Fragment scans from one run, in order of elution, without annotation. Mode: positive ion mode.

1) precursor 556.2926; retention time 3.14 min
70.0659,"0.09"
84.0816,"0.05"
110.0714,"0.20"
129.1022,"0.08"
133.0600,"0.08"
183.1496,"0.04"
185.0917,"0.04"
199.1073,"0.06"
213.0866,"0.19"
221.1390,"0.03"
227.1022,"0.12"
230.1129,"1.00"
231.1221,"0.56"
232.1256,"0.08"
249.1338,"0.05"
252.1085,"0.05"
266.1602,"0.20"
267.1621,"0.03"
314.1342,"0.05"
325.1855,"0.06"
326.1716,"0.05"
392.6962,"0.04"
393.1902,"0.04"
434.2506,"0.06"
456.7421,"0.04"
462.2455,"0.07"
479.2707,"0.04"
547.7959,"0.03"

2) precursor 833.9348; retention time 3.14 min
110.0709,"0.05"
129.1017,"0.04"
213.0865,"0.07"
227.1026,"0.08"
230.1132,"1.00"
231.1203,"0.26"
232.1239,"0.05"
266.1590,"0.23"
267.1636,"0.04"
314.1347,"0.04"
326.1723,"0.08"
329.1806,"0.07"
555.2752,"0.06"
556.8013,"0.05"
557.2963,"0.04"
590.3087,"0.04"
605.8058,"0.04"
669.8464,"0.17"
670.3486,"0.13"
670.8494,"0.08"
705.3849,"0.06"
705.8894,"0.04"
719.3812,"0.24"
719.8854,"0.23"
720.3826,"0.10"
825.4180,"0.04"
825.9212,"0.04"
833.9353,"0.59"

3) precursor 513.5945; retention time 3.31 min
70.0663,"0.11"
110.0719,"0.22"
116.0701,"0.19"
166.0611,"0.37"
167.0615,"0.04"
169.1314,"0.05"
171.1483,"0.26"
172.1526,"0.04"
178.1329,"0.06"
197.1281,"0.05"
199.1114,"0.04"
199.1438,"0.26"
200.1470,"0.07"
213.1225,"1.00"
214.1248,"0.22"
223.1536,"0.12"
227.1012,"0.05"
230.1131,"0.10"
231.1237,"0.08"
234.1231,"0.12"
235.1193,"0.05"
251.1483,"0.21"
252.1529,"0.05"
263.1383,"0.26"
264.1403,"0.05"
312.1913,"0.04"
364.1801,"0.05"
397.1758,"0.04"

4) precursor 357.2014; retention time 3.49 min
72.0810,"0.03"
91.0551,"0.12"
112.0868,"0.08"
119.0488,"0.13"
136.0750,"1.00"
137.0791,"0.11"
147.0452,"0.04"
185.1030,"0.04"
239.1483,"0.14"
274.1867,"0.03"
275.1504,"0.08"
321.1536,"0.05"
338.1806,"0.04"

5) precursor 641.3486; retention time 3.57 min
116.0696,"0.06"
173.1269,"0.05"
185.0914,"0.04"
199.1066,"0.20"
201.1232,"0.06"
215.1379,"0.13"
227.1014,"1.00"
228.1045,"0.12"
229.1136,"0.03"
244.1285,"0.05"
280.1652,"0.06"
298.1757,"0.16"
299.1785,"0.03"
314.1332,"0.16"
315.1367,"0.04"
326.1697,"0.73"
327.1727,"0.13"
385.2070,"0.05"
399.2220,"0.04"
413.1998,"0.10"
427.2172,"0.19"
428.2218,"0.06"
441.2332,"0.24"
442.2361,"0.06"
498.2900,"0.10"
508.2735,"0.06"
526.2843,"0.32"
527.2882,"0.09"

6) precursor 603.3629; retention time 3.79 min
70.0655,"0.04"
101.0706,"0.04"
129.1011,"0.05"
130.0493,"0.05"
147.0754,"0.27"
169.1326,"0.03"
226.1533,"0.17"
227.1014,"0.08"
244.1275,"1.00"
245.1303,"0.13"
311.1684,"0.04"
325.2216,"0.04"
438.3060,"0.05"

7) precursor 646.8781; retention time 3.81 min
70.0658,"0.03"
129.1011,"0.03"
130.0491,"0.04"
147.0755,"0.25"
173.1275,"0.11"
201.1220,"0.08"
226.1527,"0.14"
227.1012,"0.07"
244.1276,"1.00"
245.1308,"0.13"
325.2203,"0.03"
438.3047,"0.04"
634.4244,"0.07"
635.4290,"0.03"

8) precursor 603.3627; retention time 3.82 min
101.0712,"0.03"
129.1004,"0.07"
130.0500,"0.06"
147.0511,"0.03"
147.0748,"0.20"
173.1254,"0.03"
197.1272,"0.04"
198.1246,"0.04"
226.1145,"0.04"
226.1538,"0.19"
227.1001,"0.09"
227.1525,"0.04"
244.1282,"1.00"
245.1302,"0.16"
311.1715,"0.04"
325.2136,"0.04"
353.2191,"0.03"
422.2741,"0.03"
438.3066,"0.06"

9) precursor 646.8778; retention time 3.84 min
130.0489,"0.04"
147.0750,"0.25"
173.1273,"0.12"
201.1221,"0.07"
216.0977,"0.04"
226.1538,"0.14"
227.1010,"0.06"
244.1274,"1.00"
245.1296,"0.12"
325.2216,"0.04"
438.3068,"0.06"
634.4240,"0.08"
635.4266,"0.03"

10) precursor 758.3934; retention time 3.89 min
169.0937,"0.06"
171.1457,"0.05"
199.1400,"0.10"
217.1292,"0.14"
245.1087,"1.00"
246.1118,"0.12"
270.1757,"0.08"
288.1646,"0.04"
296.1544,"0.05"
316.1592,"0.09"
367.2271,"0.07"
392.1739,"0.10"
486.2982,"0.06"
489.2249,"0.46"
490.2279,"0.13"
514.2923,"0.11"
515.2950,"0.04"
560.2604,"0.17"
561.2631,"0.06"
758.3936,"0.21"

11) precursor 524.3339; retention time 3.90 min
70.0649,"0.08"
86.0950,"0.05"
116.0685,"0.15"
169.1300,"1.00"
170.1338,"0.10"
185.1611,"0.24"
186.1638,"0.04"
197.1239,"0.68"
198.1275,"0.09"
211.1393,"0.06"
213.1561,"0.24"
214.1585,"0.03"
215.1352,"0.10"
310.2064,"0.20"
311.2103,"0.05"
312.1854,"0.20"
313.1862,"0.06"

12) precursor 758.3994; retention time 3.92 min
169.0952,"0.07"
171.1469,"0.05"
199.1416,"0.11"
217.1307,"0.14"
245.1106,"1.00"
246.1139,"0.12"
270.1779,"0.08"
288.1675,"0.03"
296.1574,"0.05"
316.1616,"0.08"
367.2299,"0.07"
392.1771,"0.09"
486.3017,"0.06"
489.2285,"0.38"
490.2319,"0.10"
514.2964,"0.08"
560.2646,"0.14"
561.2672,"0.04"
758.3995,"0.14"

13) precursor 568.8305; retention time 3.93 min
70.0653,"0.07"
127.0838,"0.11"
129.1008,"0.06"
141.0993,"0.20"
147.1110,"0.11"
169.0940,"0.16"
173.1259,"0.06"
186.1210,"1.00"
187.1238,"0.11"
198.1218,"0.13"
214.1163,"0.11"
226.1151,"0.58"
226.1525,"0.15"
243.1316,"0.15"
244.1621,"0.57"
245.1642,"0.07"
339.1968,"0.22"
343.2289,"0.06"
356.2135,"0.08"
371.1858,"0.09"
440.2465,"0.06"
453.2742,"0.05"
462.2772,"0.46"
462.7791,"0.21"
463.2820,"0.06"
468.2393,"0.54"
469.2427,"0.12"
553.3320,"0.05"

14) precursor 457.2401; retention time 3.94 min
86.0965,"0.13"
91.0553,"0.05"
119.0486,"0.09"
132.0996,"0.13"
136.0742,"1.00"
137.0778,"0.08"
193.0978,"0.05"
227.1026,"0.03"
249.1566,"0.03"
251.1131,"0.13"
268.1425,"0.05"
269.1223,"0.35"
270.1243,"0.06"
286.1480,"0.20"
287.1514,"0.04"
295.1631,"0.03"
414.1725,"0.03"
421.2137,"0.08"
432.1833,"0.07"
449.2117,"0.09"

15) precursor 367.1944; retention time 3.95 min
86.0975,"0.05"
119.0467,"0.05"
132.0991,"0.07"
136.0750,"1.00"
137.0790,"0.06"
186.1192,"0.05"
191.0789,"0.06"
208.0971,"0.10"
209.0938,"0.06"
233.0906,"0.18"
234.0961,"0.09"
250.1164,"0.12"
261.0861,"0.09"
278.1115,"0.27"

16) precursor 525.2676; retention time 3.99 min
70.0659,"0.10"
136.0746,"0.46"
137.0780,"0.05"
166.0847,"0.03"
235.1423,"0.15"
263.1367,"1.00"
264.1397,"0.18"

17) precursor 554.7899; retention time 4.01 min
70.0657,"0.09"
86.0970,"0.05"
101.0696,"0.04"
110.0678,"0.10"
129.1017,"0.20"
158.0983,"0.04"
195.1128,"0.04"
197.1276,"0.18"
200.1416,"0.03"
214.1173,"0.22"
217.1327,"0.04"
225.1233,"0.06"
226.1135,"0.05"
235.1194,"0.04"
244.0888,"0.04"
244.1280,"0.07"
263.1371,"1.00"
264.1385,"0.13"
327.1993,"0.12"
353.1804,"0.05"
354.1715,"0.05"
360.1894,"0.70"
361.1891,"0.10"
400.1949,"0.04"
466.2751,"0.04"
485.2680,"0.04"
494.2701,"0.04"
554.7907,"0.14"

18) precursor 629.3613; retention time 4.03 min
116.0695,"0.14"
120.0798,"0.13"
141.1008,"0.10"
169.0955,"0.30"
171.1480,"0.24"
199.1425,"0.42"
200.1459,"0.05"
217.1319,"0.86"
218.1349,"0.13"
245.1265,"1.00"
246.1296,"0.17"
263.1369,"0.32"
264.1400,"0.05"
268.1629,"0.04"
270.1790,"0.18"
288.1684,"0.07"
296.1589,"0.09"
316.1631,"0.28"
317.1664,"0.05"
360.1892,"0.93"
361.1918,"0.20"
367.2317,"0.11"
372.2256,"0.04"
431.2257,"0.33"
432.2299,"0.09"
486.3058,"0.08"
514.2996,"0.11"
629.3624,"0.12"

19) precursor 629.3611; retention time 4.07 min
70.0653,"0.04"
116.0699,"0.13"
120.0797,"0.12"
141.1008,"0.11"
169.0958,"0.33"
171.1475,"0.26"
199.1421,"0.43"
200.1448,"0.05"
217.1318,"0.92"
218.1353,"0.14"
245.1262,"1.00"
246.1292,"0.17"
263.1366,"0.36"
264.1400,"0.06"
270.1799,"0.18"
288.1689,"0.06"
296.1580,"0.09"
316.1630,"0.28"
317.1668,"0.06"
360.1891,"0.78"
361.1919,"0.17"
367.2300,"0.10"
372.2236,"0.05"
431.2259,"0.33"
432.2288,"0.08"
486.3027,"0.07"
514.2975,"0.10"
629.3612,"0.12"

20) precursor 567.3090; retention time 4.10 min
84.0444,"0.04"
86.0962,"0.75"
87.0996,"0.04"
116.0692,"0.23"
198.0826,"0.04"
209.0503,"0.03"
226.0802,"0.34"
227.0818,"0.04"
229.1519,"0.13"
230.1529,"0.03"
294.1423,"0.24"
295.1422,"0.05"
311.1682,"1.00"
312.1716,"0.19"
339.1630,"0.72"
340.1662,"0.17"
424.2517,"0.10"
452.2472,"0.08"

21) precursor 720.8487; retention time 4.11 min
86.0966,"0.18"
136.0746,"0.38"
142.0861,"0.09"
148.0576,"0.33"
187.0688,"0.05"
187.1060,"1.00"
188.1093,"0.13"
193.0962,"0.07"
215.1016,"0.13"
249.1602,"0.06"
261.1419,"0.50"
402.2000,"0.09"
402.7073,"0.06"
424.2040,"0.06"
469.7373,"0.23"
470.2359,"0.17"
470.7423,"0.05"
481.2267,"0.06"
483.7354,"0.13"
484.2368,"0.18"
526.2809,"0.11"
540.2758,"0.20"
540.7772,"0.08"
590.7873,"0.07"
605.2991,"0.07"
613.8019,"0.61"
614.3019,"0.37"
614.8040,"0.18"

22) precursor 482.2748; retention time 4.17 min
86.0971,"0.13"
101.0698,"0.13"
130.0832,"0.07"
136.0751,"1.00"
137.0778,"0.13"
147.1103,"0.09"
193.0961,"0.62"
194.0983,"0.10"
197.1267,"0.05"
214.1519,"0.07"
215.1391,"0.06"
221.0923,"0.08"
227.1012,"0.09"
241.0811,"0.08"
242.1480,"0.06"
258.1090,"0.16"
259.1073,"0.06"
260.1579,"0.06"
260.1927,"0.16"
371.1875,"0.37"

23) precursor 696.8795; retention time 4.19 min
116.0700,"0.12"
129.0649,"0.14"
167.0785,"0.15"
169.1317,"1.00"
170.1364,"0.10"
195.0745,"0.23"
197.1272,"0.60"
212.1014,"0.44"
213.0857,"0.21"
230.1118,"0.76"
240.0957,"0.37"
241.0792,"0.22"
258.1067,"0.64"
259.1069,"0.10"
310.2097,"0.21"
338.1322,"0.29"
355.1581,"0.11"
409.2052,"0.31"
436.2148,"0.15"
437.1999,"0.34"
454.2245,"0.14"
568.3278,"0.68"
568.8314,"0.61"
569.3298,"0.19"
687.8756,"0.59"
688.3747,"0.38"
688.8780,"0.17"
696.8811,"0.28"

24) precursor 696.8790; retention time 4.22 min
116.0683,"0.17"
129.0650,"0.17"
169.1323,"1.00"
195.0735,"0.19"
197.1263,"0.47"
212.1023,"0.50"
213.0846,"0.26"
230.1112,"0.73"
231.1136,"0.12"
240.0946,"0.42"
241.0788,"0.17"
258.1063,"0.72"
310.2099,"0.19"
338.1322,"0.32"
355.1581,"0.19"
409.2061,"0.17"
436.2149,"0.11"
437.2007,"0.32"
454.2237,"0.13"
567.3126,"0.11"
568.3293,"0.79"
568.8309,"0.53"
569.3334,"0.21"
573.3118,"0.14"
687.8749,"0.39"
688.3720,"0.36"
688.8787,"0.21"
696.8748,"0.25"

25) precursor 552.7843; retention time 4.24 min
70.0660,"0.12"
120.0784,"0.04"
133.0585,"0.07"
136.0739,"0.28"
155.0806,"0.06"
183.1480,"0.12"
213.0852,"0.15"
217.1315,"0.19"
218.1323,"0.03"
230.1111,"1.00"
231.1140,"0.15"
235.1417,"0.16"
240.1674,"0.04"
245.1266,"0.14"
246.1277,"0.03"
256.1271,"0.05"
263.1363,"0.08"
306.1415,"0.04"
328.1634,"0.06"
341.2136,"0.06"
346.1723,"0.11"
385.1831,"0.05"
403.1951,"0.14"
404.1972,"0.04"
500.2482,"0.07"

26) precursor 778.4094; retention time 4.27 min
116.0696,"0.10"
136.0741,"0.82"
137.0771,"0.07"
169.1317,"0.27"
181.0952,"0.53"
197.1262,"0.21"
258.1060,"0.17"
264.1317,"0.13"
275.0998,"0.20"
292.1261,"1.00"
293.1283,"0.18"
310.2101,"0.09"
404.1412,"0.07"
421.1677,"0.57"
422.1700,"0.15"
520.2708,"0.09"
568.3290,"0.25"
568.8310,"0.20"
569.3299,"0.09"
573.3073,"0.09"
617.2877,"0.08"
632.8522,"0.10"
720.8787,"0.08"
721.3816,"0.09"
730.3696,"0.12"
769.4264,"0.25"
770.4277,"0.10"
778.4098,"0.49"

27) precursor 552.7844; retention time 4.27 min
70.0656,"0.08"
120.0797,"0.05"
133.0582,"0.07"
136.0746,"0.28"
155.0814,"0.05"
183.1476,"0.10"
213.0846,"0.15"
217.1308,"0.16"
230.1110,"1.00"
231.1135,"0.12"
235.1428,"0.13"
236.1440,"0.03"
245.1270,"0.13"
256.1271,"0.06"
263.1371,"0.05"
306.1405,"0.03"
328.1637,"0.07"
341.2167,"0.06"
346.1721,"0.10"
359.1696,"0.04"
385.1841,"0.05"
403.1942,"0.12"
404.2003,"0.03"
500.2469,"0.08"

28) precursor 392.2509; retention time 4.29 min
86.0961,"0.17"
120.0796,"1.00"
121.0826,"0.09"
233.1624,"0.19"
245.1832,"0.06"

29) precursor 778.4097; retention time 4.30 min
116.0696,"0.11"
136.0741,"0.91"
169.1316,"0.26"
181.0955,"0.47"
197.1265,"0.22"
249.1573,"0.20"
258.1059,"0.34"
264.1308,"0.13"
275.0993,"0.18"
277.1513,"0.24"
292.1263,"1.00"
293.1299,"0.14"
310.2101,"0.11"
371.1882,"0.11"
406.1942,"0.13"
421.1680,"0.60"
422.1689,"0.14"
520.2701,"0.10"
534.2496,"0.21"
568.3284,"0.27"
568.8314,"0.18"
617.2872,"0.10"
647.3367,"0.18"
720.8775,"0.09"
730.3718,"0.11"
769.4265,"0.25"
770.4318,"0.11"
778.4128,"0.57"

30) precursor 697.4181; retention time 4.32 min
86.0961,"0.08"
101.0703,"0.04"
198.0857,"0.09"
215.1110,"0.05"
225.0962,"0.14"
226.0810,"0.15"
228.1317,"0.04"
229.1522,"0.32"
230.1550,"0.04"
243.1064,"0.87"
244.1087,"0.11"
294.1428,"0.04"
311.1685,"0.22"
312.1725,"0.05"
328.1944,"0.14"
338.1790,"0.21"
339.1647,"0.23"
340.1643,"0.06"
342.2349,"0.08"
356.1898,"1.00"
357.1920,"0.18"
424.2518,"0.04"
451.2634,"0.12"
452.2513,"0.06"
469.2726,"0.37"
470.2762,"0.09"
679.4075,"0.04"
697.4175,"0.10"

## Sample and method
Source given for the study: food metagenome
Instrument: maXis
Run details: method: C18 reverse phase UHPLC, ESI positive, Bruker maXis impact HD; extract: ethanol-water (19:1); setting: solid material, frozen; material: Cheese_sheep_hard
Study: GFOP - Food - Beverage - Data set 1
MassIVE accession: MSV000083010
